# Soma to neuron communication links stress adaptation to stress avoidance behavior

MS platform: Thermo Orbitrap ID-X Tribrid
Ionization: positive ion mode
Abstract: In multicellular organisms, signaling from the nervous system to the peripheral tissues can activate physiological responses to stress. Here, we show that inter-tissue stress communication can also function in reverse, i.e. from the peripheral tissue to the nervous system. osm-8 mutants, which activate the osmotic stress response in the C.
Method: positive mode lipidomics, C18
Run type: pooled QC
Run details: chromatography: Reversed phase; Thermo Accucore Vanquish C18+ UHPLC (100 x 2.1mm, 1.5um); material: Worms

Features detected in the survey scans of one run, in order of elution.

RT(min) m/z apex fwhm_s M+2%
13.52 392.2645 2.8e5 34 -
13.52 320.2069 2.8e5 55 -
13.52 418.2801 2.4e5 37 -
13.52 388.2332 1.9e5 56 -
13.52 462.2698 1.8e5 53 -
13.52 378.2487 1.8e5 26 -
13.52 432.2593 1.8e5 53 -
13.52 460.2906 1.7e5 24 -
13.52 406.2801 1.7e5 29 -
13.52 318.2276 1.6e5 31 -
13.52 294.1913 1.6e5 26 -
13.52 504.3168 1.5e5 26 -
13.52 450.3063 1.5e5 27 -
13.52 330.2276 1.5e5 55 -
13.52 386.2539 1.5e5 55 -
13.55 784.5855 1.0e6 9 -
13.55 436.3422 1.0e6 34 -
13.55 350.2175 4.0e5 34 -
13.55 448.2906 4.0e5 34 -
13.55 420.2593 3.9e5 52 -
13.55 404.2644 3.8e5 46 -
13.55 334.2226 3.6e5 28 -
13.55 302.1963 2.9e5 55 -
13.55 832.5827 2.9e5 11 -
13.55 374.2538 2.4e5 50 -
13.55 446.2749 2.3e5 27 -
13.55 632.5252 2.3e5 15 -
13.55 432.2956 2.3e5 37 -
13.55 422.2750 2.0e5 29 -
13.55 806.5678 2.0e5 14 -
13.55 700.5279 1.9e5 9 -
13.55 506.3325 1.7e5 26 -
13.57 738.5436 4.0e5 9 -
13.57 658.5201 2.0e5 6 -
13.57 330.1913 1.6e5 56 -
13.60 778.5359 1.9e5 11 -
13.62 746.5699 5.7e5 14 -
13.62 870.5987 2.1e5 9 -
13.65 794.5688 5.8e5 11 -
13.65 830.6379 4.0e5 11 -
13.65 821.6033 3.1e5 9 -
13.65 790.5357 3.0e5 9 -
13.65 818.6386 2.3e5 9 -
13.65 360.2019 2.0e5 49 -
13.65 570.5459 1.9e5 6 -
13.65 783.5703 1.9e5 11 -
13.65 906.6700 1.5e5 6 -
13.67 834.5983 1.3e6 9 -
13.67 658.5406 7.7e5 9 -
13.67 870.6692 6.5e5 12 16
13.67 669.3344 5.2e5 9 -
13.67 778.5958 4.8e5 9 -
13.67 873.7054 2.9e5 9 -
13.67 859.6896 1.8e5 8 -
13.67 786.6387 1.8e5 12 -
13.67 786.6482 1.7e5 21 -
13.67 358.2226 1.7e5 52 -
13.67 899.7208 1.6e5 9 -
13.67 682.5405 1.5e5 11 -
13.70 808.6201 5.8e5 9 12
13.70 672.5564 4.4e5 8 -
13.70 649.4806 3.8e5 8 -
13.70 478.3892 2.4e5 32 -
13.70 568.5303 1.8e5 8 -
13.73 550.6286 5.8e5 12 -
13.73 764.5588 4.3e5 9 -
13.73 768.5889 1.8e5 6 -
13.75 776.5585 3.2e5 9 -
13.75 911.7211 2.0e5 11 -
13.75 824.6563 1.7e5 9 -
13.78 728.5591 9.1e5 9 12
13.78 620.5250 1.8e5 11 -
13.80 772.5253 7.2e5 9 13
13.80 692.5226 5.4e5 9 -
13.83 770.6057 6.8e5 9 -
13.83 941.6803 1.9e5 9 -
13.83 837.6473 1.8e5 9 -
13.85 1468.0743 5.3e5 8 44
13.85 664.5281 1.6e5 8 -
13.88 1494.0887 3.3e5 8 48
13.88 1474.0855 1.6e5 9 -
13.90 740.5205 3.2e5 15 -
13.93 1436.0693 3.6e5 11 49
13.93 806.6380 3.5e5 9 -
13.93 770.5680 2.0e5 12 -
13.93 744.5098 1.6e5 9 -
13.95 1488.1004 1.3e6 9 41
13.95 1462.0850 1.2e6 9 48
13.95 1492.1320 7.7e5 9 43
13.95 766.5358 5.7e5 14 -
13.95 774.5634 2.1e5 11 -
14.00 745.6219 1.6e6 9 10
14.00 796.5825 1.5e6 11 -
14.00 729.4252 4.6e5 12 21
14.00 774.6376 2.8e5 8 -
14.00 702.5430 2.5e5 9 -
14.03 794.6058 4.6e5 9 -
14.08 483.4773 4.9e5 8 -
14.08 405.4456 1.7e5 8 -
14.11 798.0937 2.9e5 6 -
14.11 873.7057 2.7e5 8 -
14.11 824.5581 1.6e5 6 -
14.13 786.5527 4.5e5 8 -
14.16 778.6514 6.1e5 9 -
14.16 887.7213 1.8e5 12 -
14.18 1437.0473 8.8e5 8 -
14.18 608.5257 5.5e5 9 -
14.18 794.5665 3.6e5 12 -
14.21 722.5275 1.2e6 11 15
14.21 758.5689 8.9e5 9 -
14.21 758.6076 8.5e5 11 -
14.21 740.5597 7.7e5 9 -
14.21 706.5356 7.6e5 6 -
14.21 770.6052 5.3e5 15 -
14.21 1408.0030 4.0e5 8 -
14.21 646.5407 1.9e5 15 -
14.23 1347.8823 1.8e6 9 41
14.23 720.5116 1.8e6 8 -
14.23 794.5862 1.6e6 11 -
14.23 1430.9950 1.2e6 6 57
14.23 608.3924 8.4e5 6 -
14.23 607.3884 8.1e5 9 -
14.23 778.5907 7.3e5 8 -
14.23 772.5847 6.5e5 12 -
14.23 1343.8226 5.2e5 6 -
14.23 490.2927 4.5e5 5 -
14.23 786.5353 4.1e5 14 -
14.23 730.5385 3.2e5 9 -
14.23 1070.7583 3.0e5 11 -
14.23 551.3270 2.9e5 8 -
14.23 806.6067 2.2e5 9 -
14.23 648.4285 2.1e5 8 -
14.23 694.4959 2.1e5 12 -
14.26 1325.9007 1.4e6 9 71
14.26 1463.0627 1.3e6 9 65
14.26 684.5566 1.2e6 8 -
14.26 1438.0850 7.8e5 6 -
14.26 862.6323 5.0e5 9 -
14.26 1475.0622 4.3e5 9 -
14.26 633.4036 3.8e5 9 -
14.26 729.5616 3.1e5 6 -
14.26 1380.9861 2.6e5 11 -
14.26 1363.8540 2.6e5 9 -
14.26 701.4096 2.1e5 12 -
14.26 734.5708 1.7e5 11 -
14.28 741.5776 8.8e5 6 -
14.28 1386.9690 6.8e5 12 -
14.28 808.6215 4.9e5 6 -
14.28 774.5407 4.5e5 6 -
14.28 728.5572 4.1e5 12 -
14.28 793.5645 3.2e5 15 -
14.28 806.5689 3.0e5 5 -
14.28 802.5960 2.9e5 11 -
14.31 748.5849 1.2e6 11 -
14.31 797.6140 7.5e5 8 -
14.31 1494.1674 2.1e5 6 -
14.34 770.5698 1.8e6 9 -
14.34 1321.0446 9.4e5 8 44
14.34 497.5293 7.7e5 8 -
14.34 1325.9998 6.1e5 5 -
14.34 1349.0761 5.2e5 6 -
14.34 644.6190 3.5e5 8 -
14.34 461.5081 3.0e5 6 -
14.36 1304.0180 4.9e5 6 50
14.36 797.5878 2.6e5 12 -
14.36 627.5923 2.6e5 6 -
14.36 771.6364 2.4e5 11 -
14.36 803.5995 1.7e5 8 -
14.39 469.4980 1.8e6 8 -
14.39 433.4769 1.1e6 8 -
14.39 632.5252 1.1e6 8 -
14.39 1304.1181 8.6e5 8 -
14.39 742.6923 8.5e5 8 15
14.39 1282.1365 8.4e5 6 -
14.39 1441.1815 7.5e5 8 45
14.39 1415.1655 6.5e5 8 -
14.39 760.5854 5.7e5 11 -
14.39 1327.1944 3.6e5 8 -
14.39 451.4875 2.7e5 6 -
14.39 1463.1614 2.6e5 8 56
14.39 1437.1454 2.1e5 8 -
14.39 769.6081 1.8e5 8 -
14.39 269.1748 1.6e5 224 -
14.41 714.6609 5.5e5 8 -
14.41 700.6454 5.0e5 8 -
14.41 620.5249 3.7e5 21 -
14.41 679.5276 2.0e5 8 -
14.41 776.5816 2.0e5 11 -
14.41 494.2961 1.6e5 24 -
14.41 858.5981 1.5e5 8 -
14.44 684.5564 3.3e5 9 -
14.44 464.2855 2.5e5 24 -
14.44 295.1904 1.6e5 173 -
14.44 804.5516 1.5e5 6 -
14.46 686.5724 1.5e6 9 12
14.46 663.4961 1.2e6 9 14
14.46 796.6214 9.1e5 9 -
14.46 478.3893 3.0e5 21 -
14.46 478.3012 2.2e5 23 -
14.46 462.3063 2.1e5 24 -
14.46 348.2382 1.9e5 23 -
14.46 641.5150 1.8e5 9 -
14.49 772.5856 6.8e5 9 -
14.49 834.5986 3.7e5 11 -
14.49 352.2332 2.3e5 20 -
14.49 688.5274 2.0e5 11 -
14.49 300.1807 1.9e5 26 -
14.49 476.2855 1.8e5 24 -
14.51 740.5590 4.0e5 11 -
14.51 390.2488 3.5e5 24 -
14.51 408.2593 3.2e5 24 -
14.51 448.2907 2.9e5 24 -
14.51 870.6696 2.6e5 9 -
14.54 714.5435 1.8e6 11 -
14.54 1488.1000 7.0e5 8 53
14.54 766.5361 6.1e5 9 -
14.54 850.6318 6.0e5 9 19
14.54 350.2175 3.4e5 24 -
14.54 756.5540 3.3e5 6 -
14.54 334.2226 2.9e5 27 -
14.54 392.2646 2.4e5 23 -
14.54 304.1756 2.1e5 27 -
14.54 432.2593 1.9e5 29 -
14.54 492.2805 1.6e5 26 -
14.56 728.5594 8.2e5 9 15
14.56 794.6058 5.1e5 9 -
14.56 1450.0850 2.8e5 6 -
14.56 274.1650 2.2e5 26 -
14.56 764.5558 2.2e5 8 -
14.56 434.2749 1.9e5 24 -
14.56 849.6023 1.9e5 6 -
14.56 418.2801 1.8e5 23 -
14.59 1476.1008 7.3e5 8 45
14.59 290.1599 3.2e5 61 -
14.59 267.1592 2.1e5 32 -
14.59 676.5279 2.0e5 9 -
14.59 422.2750 1.7e5 21 -
14.59 316.1756 1.7e5 64 -
14.61 784.6215 1.8e6 9 16
14.61 436.3423 1.2e6 20 -
14.61 420.2594 3.7e5 24 -
14.61 392.2280 3.5e5 91 -
14.61 436.2542 3.1e5 26 -
14.61 790.6402 2.8e5 8 -
14.61 320.2069 2.5e5 24 -
14.61 829.6401 2.5e5 8 -
14.61 1438.0857 2.0e5 6 -
14.61 283.1542 1.9e5 225 -
14.61 450.2699 1.8e5 24 -
14.61 255.1592 1.8e5 198 -
14.61 462.2700 1.7e5 26 -
14.61 448.2542 1.6e5 93 -
14.61 301.1648 1.6e5 24 -
14.64 1464.1016 1.0e6 6 38
14.64 826.6322 1.0e6 11 14
14.64 788.5804 9.8e5 8 14
14.64 805.6067 9.3e5 9 18
14.64 754.5357 6.3e5 9 -
14.64 634.5408 6.1e5 8 -
14.64 413.2664 5.4e5 18 -
14.64 833.6375 4.7e5 8 -
14.64 339.2895 4.4e5 9 -
14.64 538.3133 4.1e5 8 -
14.64 810.5620 2.8e5 8 -
14.64 520.3023 2.5e5 6 -
14.64 820.6548 1.9e5 6 -
14.64 819.6586 1.6e5 8 -
14.66 772.6216 1.5e6 8 -
14.66 746.6059 3.4e5 9 -
14.66 808.6220 3.4e5 8 -
14.66 825.6194 2.9e5 8 -
14.69 646.5406 5.6e5 8 -
14.69 696.6497 3.9e5 9 -
14.69 1484.1065 2.1e5 5 -
14.72 800.6553 5.6e5 12 -
14.72 833.6552 1.9e5 12 -
14.72 774.5406 1.8e5 9 -
14.74 530.4780 5.2e5 8 -
14.74 800.5390 2.2e5 8 -
14.74 733.5851 2.1e5 9 -
14.77 782.5698 5.4e5 9 -
14.77 887.7216 4.8e5 12 -
14.77 801.6589 4.7e5 11 -
14.77 901.7356 3.1e5 12 -
14.77 596.5251 2.6e5 9 -
14.77 1211.4108 2.6e5 8 -
14.77 917.7321 2.2e5 12 -
14.79 811.6065 6.1e5 11 -
14.79 800.5523 4.4e5 11 -
14.79 800.6932 2.8e5 6 -
14.79 838.5722 2.4e5 11 -
14.79 552.5352 1.6e5 8 -
14.79 823.1008 1.6e5 9 -
14.82 796.5825 4.9e5 15 -
14.82 832.6542 4.7e5 14 -
14.82 684.5563 3.3e5 14 -
14.84 742.5746 4.7e5 9 -
14.84 838.6312 2.7e5 11 -
14.84 658.5410 1.7e5 12 -
14.87 497.4566 1.3e6 6 -
14.87 511.5086 8.5e5 8 12
14.87 542.5145 7.2e5 6 -
14.87 663.5536 5.3e5 8 -
14.87 514.4830 5.1e5 8 -
14.87 690.5430 5.0e5 8 -
14.87 555.5098 3.2e5 6 -
14.87 519.4384 3.0e5 6 -
14.87 641.5718 1.7e5 6 -
14.87 584.5616 1.5e5 6 -
14.89 762.5667 1.3e6 8 -
14.89 686.6294 9.6e5 8 -
14.89 770.6055 6.9e5 9 -
14.89 374.2538 2.4e5 29 -
14.89 512.5032 2.2e5 15 -
14.92 1455.1603 6.6e5 8 56
14.92 706.5381 4.3e5 8 -
14.92 1477.1415 1.9e5 6 52
14.92 747.6373 1.7e5 11 -
14.94 1327.1212 1.8e6 6 46
14.94 698.5930 1.5e6 8 -
14.94 756.6710 1.4e6 8 -
14.94 728.6399 7.2e5 8 -
14.94 1332.0764 7.1e5 8 -
14.94 714.6247 5.4e5 8 21
14.94 676.5277 3.0e5 8 -
14.94 465.4667 2.3e5 8 -
14.94 1449.1104 1.7e5 6 -
14.97 790.5961 1.3e6 11 16
14.97 796.6212 6.5e5 9 -
14.97 807.6221 6.1e5 8 -
14.97 422.3994 5.5e5 8 -
14.97 835.6535 5.0e5 9 -
14.97 405.4456 3.6e5 8 -
14.97 754.5361 3.5e5 12 -
14.97 489.5395 3.1e5 6 -
14.97 693.5066 3.1e5 8 -
14.97 672.6079 2.7e5 6 -
14.97 1464.1004 2.3e5 8 -
14.97 812.5786 2.2e5 8 -
14.99 789.6476 9.6e5 9 11
14.99 778.5955 7.3e5 9 -
14.99 787.6657 7.0e5 8 -
14.99 537.5355 5.2e5 9 -
14.99 525.5606 4.3e5 8 -
14.99 582.5934 3.3e5 9 -
14.99 804.6920 3.0e5 6 -
14.99 790.6225 2.7e5 26 -
14.99 809.6477 2.6e5 6 -
14.99 1460.1062 2.4e5 9 -
14.99 478.3011 2.1e5 24 -
14.99 832.7239 2.1e5 6 -
14.99 657.6030 2.0e5 6 -
14.99 494.2961 1.6e5 26 -
15.02 634.5407 8.5e5 11 -
15.02 850.6319 4.5e5 8 -
15.02 478.3892 3.3e5 27 -
15.02 434.2749 2.2e5 27 -
15.02 374.2174 2.2e5 309 -
15.02 750.5401 2.0e5 12 -
15.02 360.2019 1.7e5 30 -
15.02 662.5723 1.7e5 6 -
15.02 595.5885 1.5e5 6 -
15.04 740.5591 7.4e5 18 -
15.04 404.2643 3.5e5 29 -
15.04 334.2225 3.0e5 29 -
15.07 792.5512 2.3e5 8 -
15.07 777.6477 2.1e5 6 -
15.07 614.5718 1.7e5 6 -
15.10 646.5407 1.8e6 9 12
15.10 781.6192 5.8e5 9 -
15.10 884.6851 5.1e5 8 -
15.10 836.6135 4.4e5 9 -
15.10 808.5830 3.9e5 8 -
15.10 872.6841 3.9e5 8 -
15.10 844.6538 3.6e5 6 -
15.10 674.5716 3.2e5 8 -
15.10 651.4960 2.5e5 9 -
15.12 816.6387 1.2e6 8 -
15.12 663.4538 7.6e5 11 -
15.12 848.6136 5.5e5 8 -
15.12 708.5116 5.4e5 26 12
15.12 810.6366 4.0e5 9 -
15.12 721.5070 3.9e5 21 -
15.12 596.5250 3.3e5 9 -
15.12 672.6144 2.3e5 15 -
15.15 750.5585 3.6e5 26 -
15.15 367.3360 2.2e5 6 -
15.15 449.3377 1.7e5 17 -
15.17 838.6322 7.3e5 9 14
15.17 390.2488 3.9e5 29 -
15.17 408.2592 3.7e5 26 -
15.17 350.2174 3.5e5 29 -
15.17 392.2645 2.6e5 27 -
15.17 352.2330 2.5e5 27 -
15.17 462.3062 2.3e5 29 -
15.17 348.2382 2.1e5 27 -
15.17 422.2749 1.8e5 27 -
15.20 436.3422 1.2e6 27 -
15.20 364.2331 4.0e5 27 -
15.20 774.5410 3.9e5 8 -
